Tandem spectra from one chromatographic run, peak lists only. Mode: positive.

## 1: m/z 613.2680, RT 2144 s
239.1723,46.5
269.2225,3.3
327.2744,21.3
339.9486,19.7
501.3128,8.6
556.4297,3.4
557.3694,81.5
595.3392,21.7
596.2142,100.0
596.8925,6.5

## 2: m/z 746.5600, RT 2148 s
184.0020,100.0
184.9875,22.0
185.9912,7.6
359.2428,9.7
386.2297,9.1
388.2311,32.9
605.5482,10.0
622.5778,4.0
728.5391,9.1

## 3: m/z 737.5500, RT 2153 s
183.9872,100.0
185.0560,17.5
263.2775,9.4
475.2720,3.3
482.4266,8.2
483.4010,15.0
526.3426,3.8
552.5126,6.2
554.5107,3.9
595.6180,7.9
596.5114,55.9
597.5743,4.5
639.5527,7.7
677.8592,3.1
678.5840,80.6
681.4308,20.3
691.6432,3.5
694.5494,18.4
695.6957,4.6
702.5574,4.1
719.5186,20.5
720.6099,7.5

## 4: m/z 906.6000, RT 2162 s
283.0400,19.9
345.0977,6.8
346.1516,7.6
397.4206,7.1
605.5704,6.7
606.5026,13.3
624.5580,8.4
632.5876,8.3
645.6205,17.6
646.5366,71.8
648.5809,10.9
650.3692,10.7
663.6115,9.9
676.6152,9.8
688.7422,7.4
707.4083,25.8
721.4886,8.0
723.5432,15.7
744.6072,11.9
768.6397,12.1
769.8560,8.5
786.5343,7.1
805.8425,9.6
807.5950,7.1
819.7425,9.1
821.4826,16.4
828.6210,9.5
831.8247,7.1
847.6979,46.0
848.4959,8.0
850.5595,14.8
870.5930,15.7
877.5876,11.0
879.5034,7.1
888.5823,100.0
889.6918,49.4

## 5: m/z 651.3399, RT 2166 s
184.0062,3.8
277.2309,7.9
295.2536,76.0
321.9720,36.1
341.2651,5.7
357.0688,3.6
539.3087,3.2
595.3697,40.4
632.5806,3.1
634.2247,100.0

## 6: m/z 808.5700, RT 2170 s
184.0046,100.0
184.9926,20.3
186.0009,5.6
537.3547,6.0
621.4522,9.6
623.5941,3.7
649.4516,4.5
650.4711,13.2
666.4247,6.1
762.5989,4.3
790.5826,3.8

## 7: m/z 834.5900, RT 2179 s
184.0010,100.0
184.9897,25.7
185.9625,7.0
208.0502,4.3
563.4547,6.8
627.6170,5.9
647.4417,12.3
649.6031,55.0
650.5230,4.9
675.4415,6.7
676.5569,12.6
678.4830,3.2
692.5267,4.7
747.5281,46.6
748.5375,11.4
775.5557,5.8
788.5740,5.5
816.7081,10.0

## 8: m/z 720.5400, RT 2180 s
183.9907,100.0
184.9952,26.1
185.9890,11.1
336.1948,56.8
360.1944,4.4
362.1951,6.9
364.2359,7.6
385.2297,27.8
579.4831,4.4
596.5704,3.7
702.4922,17.5

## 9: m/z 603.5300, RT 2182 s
135.0826,2.5
149.0654,3.2
151.0363,2.7
161.1323,1.8
163.0609,2.9
165.1055,2.0
175.1073,2.5
177.1110,2.2
189.0970,1.9
245.1908,3.8
247.1746,6.8
263.1864,10.4
265.2022,48.1
266.1330,4.0
267.2168,6.8
313.2180,2.4
319.2469,15.2
321.2360,10.6
323.3799,1.8
339.2451,4.1
341.2845,24.3
347.3339,2.1
511.5230,1.7
529.5048,10.2
547.3856,11.6
567.5560,2.5
585.4510,9.5
586.3178,5.7
594.6487,1.5
603.5372,100.0

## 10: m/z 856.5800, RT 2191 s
183.9895,100.0
185.0089,3.4
657.4839,8.6
671.5634,4.3
769.5581,7.9
770.6080,3.1
776.3891,12.3
796.5593,8.1
797.6099,12.0
838.7554,4.4

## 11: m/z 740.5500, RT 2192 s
184.0067,67.3
557.4592,3.7
597.4998,5.8
598.5352,9.3
599.4910,100.0
600.1949,3.3
681.4589,18.5

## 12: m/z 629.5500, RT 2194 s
203.1434,3.1
267.2106,5.3
271.2151,10.7
289.1802,5.8
327.2996,3.1
341.2736,100.0
342.2677,46.3
343.2719,29.3
345.2277,25.4
555.4779,7.6
573.3710,13.6
593.3754,3.2
611.4214,6.9
612.3373,3.5
629.5469,28.6

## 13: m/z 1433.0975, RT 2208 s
703.5645,60.8
717.6633,3.9
730.5415,76.7
744.5696,8.7
913.5878,100.0

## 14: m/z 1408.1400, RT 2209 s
703.6041,46.1
704.6040,100.0
705.6114,49.5
718.6417,5.0
886.6436,25.1
887.6661,62.8
888.6642,45.0

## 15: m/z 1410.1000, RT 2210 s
703.5759,57.2
704.5612,62.6
705.6531,6.3
706.5457,72.3
707.5488,65.5
717.6091,3.3
718.5839,3.0
720.5460,8.1
721.5628,9.7
887.6615,3.7
888.6477,3.3
889.6102,81.7
890.5939,100.0

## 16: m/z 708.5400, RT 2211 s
184.0007,100.0
185.0065,31.8
186.0255,13.5
652.4048,3.7

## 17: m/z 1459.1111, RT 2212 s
703.5641,49.1
756.5419,73.8
770.6080,8.0
939.6021,100.0

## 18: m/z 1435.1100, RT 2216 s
703.5739,56.2
704.5933,11.0
705.5869,4.9
730.5521,7.3
731.6008,11.6
732.5702,72.8
746.5985,6.7
913.6543,4.0
914.6589,14.4
915.6317,100.0

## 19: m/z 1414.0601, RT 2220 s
706.5394,58.6
707.5460,100.0
708.5424,65.0
709.5840,3.2
720.5716,8.0
721.5582,14.4
722.5762,10.0
890.6396,6.9
891.6334,6.1
1355.0825,5.3

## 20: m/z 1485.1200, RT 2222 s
703.5775,53.9
704.5566,6.7
705.5810,3.8
717.6657,4.1
779.6804,3.8
780.6461,5.3
781.5808,8.1
782.5876,83.8
796.5962,7.5
963.6479,3.4
964.7639,7.1
965.6356,100.0

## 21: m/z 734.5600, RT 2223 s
183.9965,100.0
185.0037,25.8
185.9946,10.5
359.2194,3.1
376.2267,10.3

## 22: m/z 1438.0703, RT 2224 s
704.5767,5.4
705.8992,8.6
706.5618,83.5
707.5364,3.8
720.5469,11.2
731.6017,3.5
732.5474,100.0
733.5432,6.3
734.5858,7.0
735.7081,3.6
746.5565,14.2
889.5446,5.6
915.6075,7.5
916.6362,6.6
917.6221,8.7
918.6143,6.5
1379.0093,5.5

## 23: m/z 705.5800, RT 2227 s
184.0079,100.0
184.9845,33.8
185.9982,12.1
687.5511,18.7

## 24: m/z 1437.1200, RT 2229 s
703.5720,35.6
704.5676,55.1
705.5725,28.5
706.5514,13.6
707.5308,9.5
718.6366,3.4
730.5443,12.4
731.5591,14.7
732.5541,42.1
733.5527,70.6
734.5714,46.3
747.6107,7.9
748.6533,6.2
915.6055,34.6
916.6460,100.0
917.6516,80.7
1378.1588,3.9

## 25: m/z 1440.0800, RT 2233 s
706.5555,65.2
707.5725,93.1
708.5599,60.9
720.5267,8.8
721.6208,13.2
722.5885,8.2
732.5975,55.3
733.5842,100.0
734.5983,73.2
746.5928,6.4
747.6152,19.9
748.5816,8.8
890.6908,4.4
891.6022,3.8
916.7588,6.2
917.6360,7.0
1381.1279,13.8

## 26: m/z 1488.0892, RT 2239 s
706.5623,76.9
707.5920,6.7
708.6353,3.3
720.5977,5.0
732.5645,35.8
746.5643,6.3
756.6405,44.7
770.6605,6.1
781.6083,8.8
782.6002,100.0
783.6268,6.0
784.6614,5.3
796.5529,15.1
889.7120,4.3
939.6488,4.4
965.5867,7.6
966.6707,7.0
968.2883,9.0
1429.1791,5.3

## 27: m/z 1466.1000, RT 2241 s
706.5220,5.0
732.5511,59.3
733.5502,100.0
734.5185,54.9
746.5439,8.6
747.5465,14.7
748.5809,9.4
760.5870,8.2
915.6003,3.4
916.6862,6.3
917.5948,3.5
1406.9708,6.0

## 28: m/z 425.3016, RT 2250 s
175.1273,7.9
203.1152,35.9
204.1041,3.7
233.1704,5.6
257.0967,26.9
313.1596,18.7
368.2471,3.2
369.2534,100.0
407.3148,4.4

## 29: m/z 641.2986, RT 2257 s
249.1936,4.0
267.2090,66.6
339.9701,21.0
583.3378,3.0
584.3265,27.1
585.3260,15.0
623.4337,10.9
624.2498,100.0

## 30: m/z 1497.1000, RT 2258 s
703.6071,3.4
706.4617,3.6
707.5223,3.6
732.5704,79.8
733.5791,69.9
746.5803,9.9
747.6260,9.5
764.5804,87.2
765.5950,100.0
778.6062,11.3
779.5796,12.4
790.6868,4.4
791.6951,5.5
794.4962,4.4
915.6917,6.3
916.6459,7.6
947.6007,3.4
948.6285,5.1
977.6847,4.0
1438.0957,8.3

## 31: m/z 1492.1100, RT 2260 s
732.5644,60.8
733.5776,80.0
734.5873,42.0
746.5895,8.1
747.5912,14.2
748.6771,7.0
758.6366,53.3
759.6052,100.0
760.6185,71.8
772.6995,7.3
773.6362,11.8
774.6129,9.4
915.6925,3.3
916.7362,5.4
917.6663,3.7
942.7032,6.4
943.7083,4.1
1433.0399,12.3

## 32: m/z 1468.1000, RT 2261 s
703.5776,6.6
704.5628,8.5
732.5547,22.3
733.5554,72.6
734.5544,100.0
735.5607,68.5
736.5444,26.2
746.5292,3.5
747.5708,11.4
748.5596,14.8
749.5657,10.7
750.5435,3.5
760.6405,3.8
761.5732,3.9
764.5570,10.9
765.5614,13.4
916.6720,3.4
917.5955,5.5
918.6963,6.0
947.6305,9.7
948.6141,13.4
1409.0378,8.7

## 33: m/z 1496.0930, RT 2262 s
732.5623,80.1
746.5765,9.4
764.5638,100.0
778.5859,11.1
790.5955,4.2
915.6061,5.7
947.6245,4.7
1437.0806,4.5

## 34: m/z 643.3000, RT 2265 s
267.2166,37.9
268.2219,16.0
269.3124,14.2
340.0087,4.7
340.9996,5.0
341.9675,7.3
625.5810,14.7
626.2628,100.0

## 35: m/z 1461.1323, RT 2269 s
703.5969,53.3
717.7543,4.0
728.5632,5.9
729.6128,16.1
732.6007,16.0
754.5868,3.7
755.6798,3.5
758.5857,73.4
772.7012,8.8
915.7356,19.9
941.6686,100.0
1402.1892,3.5

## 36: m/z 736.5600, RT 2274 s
183.9972,100.0
184.9921,49.4
186.0197,54.0
186.9974,14.4
595.4725,8.4
677.5515,4.0

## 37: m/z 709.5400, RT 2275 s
184.0352,100.0
185.0288,46.2
186.0454,33.6
187.0217,6.4
625.4246,6.2
653.4284,3.5

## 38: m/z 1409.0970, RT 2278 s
676.6105,3.2
703.5931,61.1
705.6636,3.2
706.5569,69.9
717.6245,3.0
720.6844,8.9
733.5688,3.6
886.7227,3.1
889.5770,100.0

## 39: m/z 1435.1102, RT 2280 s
703.5925,55.2
732.5662,75.6
746.6067,7.7
915.6238,100.0

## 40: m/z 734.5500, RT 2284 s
184.0453,100.0
185.0433,31.0
186.0435,13.5

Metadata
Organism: Homo sapiens
Instrument: LTQ Orbitrap Velos
Preparation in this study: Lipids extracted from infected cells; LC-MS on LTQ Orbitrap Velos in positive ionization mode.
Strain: 2B4
Time: 0 h post-infection
Method: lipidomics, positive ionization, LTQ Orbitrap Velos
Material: cells
Dose: MOI 5
Treatment: icSARS-CoV infection
Dataset: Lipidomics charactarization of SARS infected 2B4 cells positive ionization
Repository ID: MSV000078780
